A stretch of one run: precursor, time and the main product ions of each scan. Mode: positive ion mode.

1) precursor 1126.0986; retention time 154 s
strong (>30%): 188.0705 205.0984
medium (5-30%): 69.0751 117.9603 140.0670 143.0684 146.0655 189.0753 201.0368 205.1273 206.1020 207.0964 249.0682 250.0584 413.2631 455.1996 591.8939 780.3296 813.6848 829.0666 847.0032 861.8664 903.8401 922.0146 923.0109 923.0771 924.0920 927.5578 928.1754 943.9808 953.8160 963.0223 1027.7102

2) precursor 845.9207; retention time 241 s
strong (>30%): 244.1272
medium (5-30%): 117.0745 140.9930 155.0798 163.0593 170.1352 175.1078 210.1252 244.1680 245.1294 357.2164 371.1971 372.1360 384.2547 450.3899 459.2585 499.2197 502.2044 506.2708 508.2975 562.2184 566.3217 576.2516 585.7867 635.1664 639.6631 659.3900 670.3433 671.1104 672.3521 673.2028 722.3864 726.3668 751.2854 844.3550 845.9154

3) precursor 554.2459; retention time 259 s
strong (>30%): 554.2441
medium (5-30%): 63.9944 120.0868 125.0702 126.0235 129.1004 130.0859 133.1028 159.0872 173.1355 183.1528 187.1097 197.1368 199.0687 200.1359 200.1612 211.1496 212.1010 215.1352 223.1586 227.0985 229.1492 231.1425 244.0968 249.1947 283.1221 285.1190 328.1582 330.1381 342.2605 367.2251 394.4768 418.2892 525.2536 536.2377 537.2421

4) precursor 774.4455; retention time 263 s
strong (>30%): 480.2776
medium (5-30%): 462.2662 463.2677 481.2815 498.2854 499.2941 516.2968 517.3030
weak (<5%): 123.0332 123.1193 126.0198 130.0654 164.0482 217.1329 230.2003 319.2393 327.8303 330.6617 337.2567 338.2559 339.2657 355.2656 373.2816 450.2501 464.2587 478.1198 479.9384 480.3965 482.2769 494.2592 496.2679 498.3792 500.2901 513.8849 518.3012 694.8976

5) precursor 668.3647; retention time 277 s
strong (>30%): 120.0770 201.1238 227.1760 234.1042 244.1651 356.2160
medium (5-30%): 87.1029 102.0563 133.0626 139.8763 156.0779 157.1327 172.0149 175.0919 188.1114 199.1769 207.1361 228.1842 231.1116 249.1262 250.1271 277.1164 295.1131 313.1523 363.6752 389.0818 394.0853 403.1898 442.2017 443.1586 476.1437 486.2616 487.2454 532.2369 558.2443 604.3221

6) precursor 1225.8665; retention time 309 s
strong (>30%): 355.2617 373.2737 374.2780 391.2838 392.2860 409.2933 817.5789 818.5781
medium (5-30%): 86.0911 86.9620 91.9990 135.1146 233.0562 249.8287 255.1160 287.1362 335.0862 338.2558 353.2618 356.2629 357.2670 373.1912 375.2747 389.2938 393.2912 431.2892 455.7337 488.3183 545.2761 819.5838 823.4548 923.3481 953.5634 958.6343 964.0395 1080.6022

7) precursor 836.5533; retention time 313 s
strong (>30%): 429.2599 431.2772
medium (5-30%): 355.2644 373.2727 389.2678 424.3069 425.3098 426.3210 430.2634 432.2774 447.2710
weak (<5%): 251.7523 353.2476 357.2711 371.2652 374.2771 375.2767 390.2709 391.2768 392.2892 393.2880 407.2813 426.4473 427.3217 431.3409 431.3962 431.4369 448.2729 449.2862 470.2778 631.4056 632.4220 632.9128 633.4146 816.5767 818.5713

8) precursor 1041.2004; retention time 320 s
strong (>30%): 632.4106 632.9161 633.4121 837.0549
medium (5-30%): 116.0700 193.1503 229.1553 354.2000 355.2558 374.2909 391.2817 391.3515 428.8969 447.2607 458.2960 545.4987 624.3958 633.5438 633.9164 634.4120 634.8894 634.9223 635.4315 636.8855 652.9117 655.4192 836.0056 836.5627 837.4718 837.5546 838.0573 838.1910 838.4443 839.5743 856.5047 861.5327

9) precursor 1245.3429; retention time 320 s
strong (>30%): 632.9084 836.5571 837.0576 839.5624 840.5615
medium (5-30%): 373.2708 376.0342 391.2777 426.3219 429.2505 431.2814 432.2816 447.2488 528.1177 631.9003 632.4114 633.3978 633.4377 634.4121 682.7258 691.2601 756.4097 800.0645 817.5745 818.5759 835.5458 836.8392 837.5543 838.0499 838.5621 839.1160 839.8493 841.5323 845.4847 859.5325 1042.1997

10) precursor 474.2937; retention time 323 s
strong (>30%): 431.2778
medium (5-30%): 51.0193 96.0895 110.0760 129.0970 137.0579 146.0823 149.1374 160.0423 165.9916 170.0731 173.1459 189.1737 199.1444 211.1438 225.0243 237.9892 286.1470 305.1104 307.0054 310.1656 345.2898 357.2035 373.7293 386.2331 395.3299 422.1235 427.3222 431.3628 432.2752 433.2793 446.2823 447.2378 453.2635 460.9431 470.2550

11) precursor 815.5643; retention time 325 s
strong (>30%): 353.2467 354.2494 371.2584 372.2635 389.2669 407.2774
medium (5-30%): 119.8830 129.0630 135.1215 136.0726 138.1094 157.1044 159.1156 173.0490 181.1245 225.1165 235.1102 240.1836 259.1802 335.2363 341.2483 344.2657 355.2594 356.2623 373.2707 374.2844 375.2691 390.2727 390.3378 404.4363 407.3549 408.2818 409.2866 413.2679 429.2639 497.2097

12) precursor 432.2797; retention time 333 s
strong (>30%): 432.2790
medium (5-30%): 152.0866 155.0575 167.0842 185.1325 199.1498 213.1589 218.1768 227.1761 228.1779 239.1741 247.1589 253.1576 256.2125 286.1231 297.3062 298.0882 314.2078 317.7555 337.2438 355.2623 356.2728 359.3364 395.2228 397.2141 402.0013 409.1762 412.2368 414.2249 414.2735 415.2086 418.3009

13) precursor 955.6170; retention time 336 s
strong (>30%): 134.1113 140.0683 355.2634 413.3401 493.2976 494.3075 511.3080 512.3128 548.3527
medium (5-30%): 53.0149 124.0762 151.0735 300.1373 336.2262 355.3422 356.2619 373.2729 377.3236 392.3000 395.3290 414.3440 423.7544 431.3480 432.3567 447.2609 478.3197 529.3303 541.3927 542.3812 548.4407 549.3591 839.6345 858.6512 875.6595 876.6717 935.6205

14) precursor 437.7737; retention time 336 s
strong (>30%): 355.2641 356.2664 409.1824 427.1946
medium (5-30%): 95.0886 126.1015 133.0988 135.1146 148.1195 159.8440 175.1438 194.1186 202.0639 203.1759 205.1214 211.0916 278.3457 286.1098 296.1011 312.7931 319.2392 329.0948 329.1849 336.1497 355.1304 357.2713 373.2723 374.2711 381.2097 391.1788 394.1606 407.1666 408.1692 409.0940 410.7612 429.2554

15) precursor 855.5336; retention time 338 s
strong (>30%): 119.0856 295.1150 429.1924 430.1953 447.2483 451.1711
medium (5-30%): 105.0725 120.0856 136.0776 169.0610 186.0643 221.9604 275.1712 337.1748 339.1890 356.2761 359.2539 371.2509 404.2647 421.7723 429.2227 431.3315 443.2220 446.0261 449.2429 450.9726 451.3539 452.1046 453.2000 463.1906 467.2036 507.7661 560.9092 586.2875 613.2853 632.7993

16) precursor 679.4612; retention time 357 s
strong (>30%): 679.4605
medium (5-30%): 120.0779 142.9518 151.0784 159.0307 173.1301 175.1499 176.0930 183.0585 201.1224 203.0909 213.0340 255.0716 278.1302 285.1288 287.1403 293.1973 319.2563 323.1645 415.0185 415.2088 442.8033 466.1942 488.3492 498.2209 499.2730 505.9578 533.1688 542.7679 564.0345 579.3575 586.1235 596.5986 597.3126 607.4066 622.1680

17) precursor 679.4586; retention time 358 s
strong (>30%): 679.4622
medium (5-30%): 95.0866 98.9752 143.1134 164.9175 183.0773 190.1646 197.1296 197.9846 227.1852 257.1011 286.0392 288.2522 297.1041 316.2761 320.2301 322.1931 324.2624 338.2814 352.1082 360.1547 369.2921 397.2012 406.0609 427.3054 489.0082 500.2802 507.1925 543.7314 544.7145 549.7972 568.2675 602.3318 611.1797 631.0598 633.1839

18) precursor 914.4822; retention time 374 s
strong (>30%): 359.2591 360.2601 437.1927 500.2798
medium (5-30%): 109.0254 118.0770 119.0867 120.0791 181.1328 184.0713 216.0654 244.1093 267.2234 300.0861 309.1759 328.2670 334.1123 406.1658 411.3744 438.2030 439.2306 440.1935 444.1477 454.3224 455.1703 473.2560 495.2179 497.7425 498.2617 501.2831 541.3016 564.3074 573.2121 695.3441 781.0967 848.0513

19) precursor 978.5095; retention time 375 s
strong (>30%): 564.3025 565.3036
medium (5-30%): 86.0986 104.1094 184.0761 201.1270 307.1309 309.1618 328.1474 335.2540 346.0919 360.2683 365.2811 399.1811 406.1616 410.3185 437.2047 443.2180 453.2636 497.3521 500.2764 505.2267 507.2513 525.3265 529.2247 549.1829 558.0554 564.1862 566.3170 567.3351 630.0323 686.0135 698.4031 705.1540 729.8648 768.7675

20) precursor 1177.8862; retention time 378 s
strong (>30%): 357.2794 358.2812 375.2897
medium (5-30%): 339.2689 359.2838 376.2915 393.3008 542.3152 768.5731 785.5881 786.5947
weak (<5%): 135.1262 189.1736 201.9001 229.2076 276.2967 280.1196 288.8466 293.8547 337.6676 340.2184 340.2667 359.3239 367.0915 373.3372 377.2959 394.3102 414.2333 476.2613 499.3042 554.6884 564.2982 749.5685 767.5623 786.7281 787.6071

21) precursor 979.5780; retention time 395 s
strong (>30%): 478.2930 502.2942 503.2923
medium (5-30%): 104.1077 124.1228 142.0218 142.0384 179.1105 198.0591 245.2286 263.2350 337.2727 338.2725 361.2752 362.2768 411.3540 417.2345 420.0596 441.2407 459.7448 460.2871 474.8182 478.3595 479.2979 480.2885 483.3896 484.2843 485.3365 500.2720 504.3022 520.3359 521.3273 521.3657 524.3884 542.3181 544.3369

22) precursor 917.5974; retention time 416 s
strong (>30%): 339.2913 438.3002 480.3076
medium (5-30%): 104.1082 184.0764 198.0482 203.0511 216.0912 232.2283 266.2859 284.2734 308.2951 309.1019 340.2895 395.2651 419.2518 420.2831 439.2988 461.7665 462.2993 464.2945 481.3085 482.2559 482.3629 483.3205 483.3615 503.2886 544.3350 545.3335 557.3738 568.3226 570.3685 574.2870 592.3381 627.6287 701.3416

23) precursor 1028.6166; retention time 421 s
strong (>30%): 544.3358
medium (5-30%): 104.1075 105.1153 251.1282 319.2173 364.3772 369.3917 485.2653 488.8986 497.3418 509.2407 518.3196 522.3585 523.3672 529.2398 539.3003 542.3004 545.3342 553.3830 562.8173 671.4093
weak (<5%): 179.1396 184.0690 432.3044 444.2645 482.3584 487.2693 507.3136 519.3254 530.2994 544.2742 548.3698 552.3220 833.9327 940.5279 984.4839

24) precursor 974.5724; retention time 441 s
strong (>30%): 341.3057 421.2685 524.3713 526.3135
medium (5-30%): 106.0501 184.0725 186.0724 267.2719 270.1818 327.9851 342.0762 342.3061 471.2455 472.2744 482.3934 508.3075 509.3123 524.2924 524.4275 525.3724 527.2643 527.3146 530.3956 546.3476 547.3535 549.3176 582.3376 599.0192 637.2775 646.3067 722.3920 842.1906 909.2263 950.5095 969.6337 971.5907

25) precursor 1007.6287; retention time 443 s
strong (>30%): 482.3232
medium (5-30%): 184.0715 341.3046 342.3073 464.3130 465.3146 483.3286 524.3719 525.3716 526.3102 526.3680
weak (<5%): 88.0461 106.0503 136.0798 339.1521 341.1061 342.3430 343.3043 355.3310 421.2686 456.9355 463.2032 464.3700 482.4265 484.3310 485.5637 486.2473 498.0168 504.3057 506.3199 527.2891 527.3165 528.2974 546.3525 570.2657 665.6321

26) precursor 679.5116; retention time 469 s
strong (>30%): 351.2515
medium (5-30%): 88.0758 128.0576 133.0818 184.0682 184.0898 194.1159 194.9529 198.9729 249.2632 251.0963 304.8249 333.2400 351.1797 352.2516 355.2331 355.2631 356.1891 367.3043 372.1854 392.3114 437.1779 465.2370 487.2686 488.2651 495.2210 502.3329 511.1661 525.7082 527.1677 537.4084 551.3219 578.0179 615.3535 619.1315 627.3495

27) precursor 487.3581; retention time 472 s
strong (>30%): 487.3598
medium (5-30%): 105.0705 107.0830 107.1036 123.1304 180.8920 181.0872 184.0713 190.9963 203.2214 244.2179 270.2049 288.0265 292.9083 293.0614 303.1516 307.1344 310.8943 315.1921 321.2023 322.2542 323.0790 339.2184 340.1049 351.2550 360.2833 367.2784 419.1882 431.1193 469.3330
weak (<5%): 304.0833 383.1687 403.3181 438.3226 485.1087

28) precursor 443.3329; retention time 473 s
strong (>30%): 443.3329
medium (5-30%): 93.0719 98.9837 100.0799 119.0575 135.0015 136.0753 165.1245 165.9225 169.0274 175.0711 185.1327 189.0863 223.0813 235.9879 293.1772 311.1958 313.2822 315.1603 315.2768 322.2113 329.1924 331.2297 366.1820 381.2489 386.3699 399.2287 424.3688 428.9222 441.2926 441.3534

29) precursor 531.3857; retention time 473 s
strong (>30%): 531.3865
medium (5-30%): 89.0000 127.0611 143.0161 147.9431 149.0913 164.9254 213.1125 219.0912 225.8660 242.2802 243.2776 244.9174 254.2756 277.2228 279.2421 301.1509 315.1674 341.3034 371.1552 373.1839 401.8384 424.1763 431.3009 434.7715 445.2877 446.3957 463.2549 469.2555 473.2601 475.2081 489.3033 510.3630 529.3716 529.4670 529.5768

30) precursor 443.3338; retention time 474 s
strong (>30%): 443.3336
medium (5-30%): 123.0399 123.0774 124.1250 136.0776 149.1350 165.0581 167.0484 169.0222 171.1168 175.1421 176.0641 176.0852 182.9215 198.8163 204.8028 205.8168 207.1107 219.1765 234.9874 269.0982 302.1175 307.2284 314.2787 319.3131 329.1977 359.2050 374.2752 375.6956 389.3412 395.1165 402.9269 420.3773 441.2971

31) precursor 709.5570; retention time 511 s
strong (>30%): 353.2679 379.2821
medium (5-30%): 86.0949 99.9528 114.0553 184.0744 351.2441 354.2671 355.2736 378.3382 380.2839 381.2820
weak (<5%): 108.0913 164.0943 185.0711 186.0753 195.0616 227.9442 228.0822 239.7806 270.1919 285.2467 305.1797 307.3017 323.7512 349.2809 352.2464 353.1540 353.1988 353.7435 354.0773 357.1473 378.3068 398.2325 447.2993 469.2557

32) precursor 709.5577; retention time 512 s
strong (>30%): 353.2660 379.2816
medium (5-30%): 184.0743 351.2519 354.2700 355.2715 380.2847
weak (<5%): 56.8974 77.9421 157.1388 180.0881 185.0764 234.1014 239.0299 246.0977 252.1625 265.2576 297.9066 340.1525 342.1498 344.8282 348.3178 348.6964 349.2098 350.2135 351.7281 352.2459 354.3141 361.3367 371.1628 372.8382 378.2982 378.3443 379.3596 381.2872 394.2871

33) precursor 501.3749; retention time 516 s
strong (>30%): 501.3770
medium (5-30%): 80.9487 88.0442 95.0827 119.0833 123.1280 140.0692 159.0106 184.9243 185.0081 197.0598 248.0817 251.1280 256.2634 259.1610 266.9890 271.1562 275.1610 308.2218 315.9650 339.3021 339.3278 343.1872 351.1875 359.1292 393.7107 403.3576 409.2958 411.2003 419.1185 430.2607 442.2093 458.3301 469.3281 498.4470 499.3631

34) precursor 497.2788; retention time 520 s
strong (>30%): 140.0678 184.0700 441.2172 497.2771
medium (5-30%): 91.9457 104.1048 112.9983 140.0905 151.9421 169.0247 173.9366 185.0731 197.0795 229.2152 243.1162 258.1605 276.1811 299.2495 308.1104 322.3789 348.1805 355.2786 367.8002 372.2204 375.2255 380.2751 408.2391 438.2557 440.2430 441.2988 442.2151 456.1287 478.3382 479.3290 479.3682 494.0413

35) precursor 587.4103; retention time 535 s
strong (>30%): 587.4104
medium (5-30%): 87.0474 95.0616 120.9651 177.1234 184.8864 187.0527 201.8607 230.1976 230.9371 231.1002 236.0399 267.1487 284.8741 285.2668 286.8335 303.1551 305.2422 311.2484 311.2988 334.7665 341.1837 353.8379 358.1999 388.2635 414.1892 449.3996 459.3272 462.1519 548.9686 551.1085 560.3682 582.6259 583.3555 585.3400 585.3817

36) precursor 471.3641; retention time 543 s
strong (>30%): 471.3651
medium (5-30%): 100.0381 110.1010 140.0646 142.9423 147.1147 153.0024 171.0595 189.0259 213.9983 214.1379 240.1559 262.1489 262.8284 266.1615 270.9043 299.2735 305.1584 307.1061 311.2936 320.9633 322.9965 338.1461 341.2966 343.2388 352.2276 353.1310 381.2989 391.2730 415.3708 430.2896 451.3076 451.3860 466.9455 469.3053 469.3422

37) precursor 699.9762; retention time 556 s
strong (>30%): 184.0731
medium (5-30%): 77.9685 107.0481 117.0884 126.0548 135.1125 182.1106 185.0706 186.0726 186.1187 204.0896 215.1372 233.1749 271.1043 275.1780 290.8843 302.2007 333.2045 335.2505 359.3409 376.3242 378.9780 421.2870 437.2331 445.3088 490.7777 494.8994 506.1463 555.3118 580.9814 610.0853 677.5742 681.4812 685.5817 698.4336 699.9689

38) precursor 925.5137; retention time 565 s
strong (>30%): 337.2741 922.0074
medium (5-30%): 97.0996 121.1226 156.9919 190.1703 194.1188 200.1175 203.1279 211.0399 217.0247 313.0360 317.9367 338.2793 338.3377 371.1553 461.3488 473.2704 511.2841 517.6821 544.7524 554.2535 566.6440 574.4213 585.4025 616.5488 718.7853 753.2107 755.6021 783.5760 790.7650 884.5754 916.2655 921.4475 923.0256 923.6090

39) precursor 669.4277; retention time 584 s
strong (>30%): 669.4254
medium (5-30%): 87.0450 92.0811 97.0643 114.8888 143.1064 162.9071 171.1168 196.0984 203.1273 204.0795 204.1291 215.1385 227.1283 232.1407 242.8466 262.1683 265.1831 287.1857 302.7224 367.3124 397.2133 399.2364 415.2316 476.2961 484.3702 497.2720 527.3510 529.1968 587.5491 625.4698 631.9843 637.4380 644.5726 667.3669 667.4069

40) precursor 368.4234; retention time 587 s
strong (>30%): 368.4248
medium (5-30%): 64.0803 80.9469 95.0809 143.8302 166.1683 183.1866 184.1683 201.1635 219.2706 242.0048 257.2192 317.3696 324.3268
weak (<5%): 68.8918 102.0483 104.1068 134.0193 149.0597 156.1138 182.1909 184.0750 185.0732 194.0688 205.1272 237.0731 255.9201 261.2583 265.2705 271.2219 280.2660 281.1586 310.3476 315.2661 327.3267 366.4025

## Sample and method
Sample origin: Mus musculus
Mass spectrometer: maXis
Study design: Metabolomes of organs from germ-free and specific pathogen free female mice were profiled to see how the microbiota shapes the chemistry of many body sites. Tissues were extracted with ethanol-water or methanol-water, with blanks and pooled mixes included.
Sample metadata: method: extraction ethanol-water (9:1); C18 positive ESI; sex: female; genotype: specific pathogen free; extract: ethanol-water (9:1); health: healthy
Title: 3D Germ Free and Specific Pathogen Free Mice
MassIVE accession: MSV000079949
